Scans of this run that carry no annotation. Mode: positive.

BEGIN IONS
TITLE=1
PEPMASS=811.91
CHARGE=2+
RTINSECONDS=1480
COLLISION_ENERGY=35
666.37 10
667.01 8
680.28 49
681.03 24
722.47 5
723.14 14
728.07 5
736.80 100
737.54 60
788.61 25
789.51 5
793.75 9
794.49 5
802.24 7
995.49 5
1065.51 5
1066.48 9
1164.56 8
1165.60 19
1166.65 9
1221.71 4
1222.65 8
END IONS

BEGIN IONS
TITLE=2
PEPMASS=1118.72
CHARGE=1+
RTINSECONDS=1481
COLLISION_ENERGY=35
736.41 71
869.87 72
1085.63 100
END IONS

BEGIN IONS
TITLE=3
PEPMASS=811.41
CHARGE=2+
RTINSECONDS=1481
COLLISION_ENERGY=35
666.24 13
679.80 26
680.55 48
722.75 17
723.56 5
728.17 5
736.36 58
737.13 100
788.27 22
793.56 12
801.73 5
994.53 5
1065.53 9
1066.52 6
1164.61 15
1165.57 16
1166.55 6
1221.60 6
1222.52 8
END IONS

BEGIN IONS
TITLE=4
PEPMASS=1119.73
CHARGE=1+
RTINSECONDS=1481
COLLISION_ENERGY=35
574.05 50
584.85 37
595.13 100
666.15 19
911.58 29
925.51 79
957.40 56
1075.94 53
1104.60 97
END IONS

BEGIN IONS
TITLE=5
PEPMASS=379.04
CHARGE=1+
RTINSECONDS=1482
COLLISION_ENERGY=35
310.04 38
310.97 100
END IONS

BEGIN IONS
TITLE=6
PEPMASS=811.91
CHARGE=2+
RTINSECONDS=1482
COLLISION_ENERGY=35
666.27 10
667.02 4
680.27 32
681.05 16
722.87 8
723.65 5
737.04 100
737.94 7
788.61 17
793.73 6
802.25 5
1066.44 6
1164.56 6
1165.57 13
1166.62 7
1222.64 5
END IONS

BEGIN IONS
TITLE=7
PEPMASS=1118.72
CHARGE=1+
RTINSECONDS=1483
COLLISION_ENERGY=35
536.29 100
680.57 18
722.79 22
848.35 52
956.31 27
1016.40 50
1119.05 29
END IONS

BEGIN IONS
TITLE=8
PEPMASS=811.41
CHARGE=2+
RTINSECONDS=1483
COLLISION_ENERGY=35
666.18 14
667.07 4
680.13 62
680.98 14
722.76 16
723.51 5
727.91 7
736.47 59
737.09 100
737.84 4
788.18 25
788.92 4
793.30 8
794.00 9
1065.55 6
1066.53 8
1164.56 13
1165.59 19
1166.63 4
1221.62 5
1222.69 10
END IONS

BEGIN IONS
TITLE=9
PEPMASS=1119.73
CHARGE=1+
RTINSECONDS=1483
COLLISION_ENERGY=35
484.09 14
535.55 66
708.80 31
779.65 73
781.56 62
895.40 62
925.30 73
1037.48 71
1069.00 100
1087.63 17
1101.52 34
END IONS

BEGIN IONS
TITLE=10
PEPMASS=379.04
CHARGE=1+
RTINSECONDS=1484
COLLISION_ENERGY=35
310.00 32
311.00 100
END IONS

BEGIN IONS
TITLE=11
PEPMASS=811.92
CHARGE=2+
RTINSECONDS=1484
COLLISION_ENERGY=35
666.52 11
680.26 43
681.06 23
722.85 12
723.64 6
736.80 100
737.50 48
788.53 27
793.95 13
802.57 5
1065.49 5
1066.45 6
1164.55 7
1165.59 20
1166.57 8
1222.64 7
END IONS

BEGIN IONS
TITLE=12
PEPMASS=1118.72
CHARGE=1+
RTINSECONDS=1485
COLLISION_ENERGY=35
486.27 7
668.28 33
922.12 20
935.30 29
947.68 49
1028.50 22
1089.70 40
1100.40 100
END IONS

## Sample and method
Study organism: Brassica oleracea var. capitata
MS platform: LTQ-FT (Thermo Fisher Scientific)
Run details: organism: Brassica oleracea var. capitata; cultivar: YR Seisyun; tissue: leaf
Study: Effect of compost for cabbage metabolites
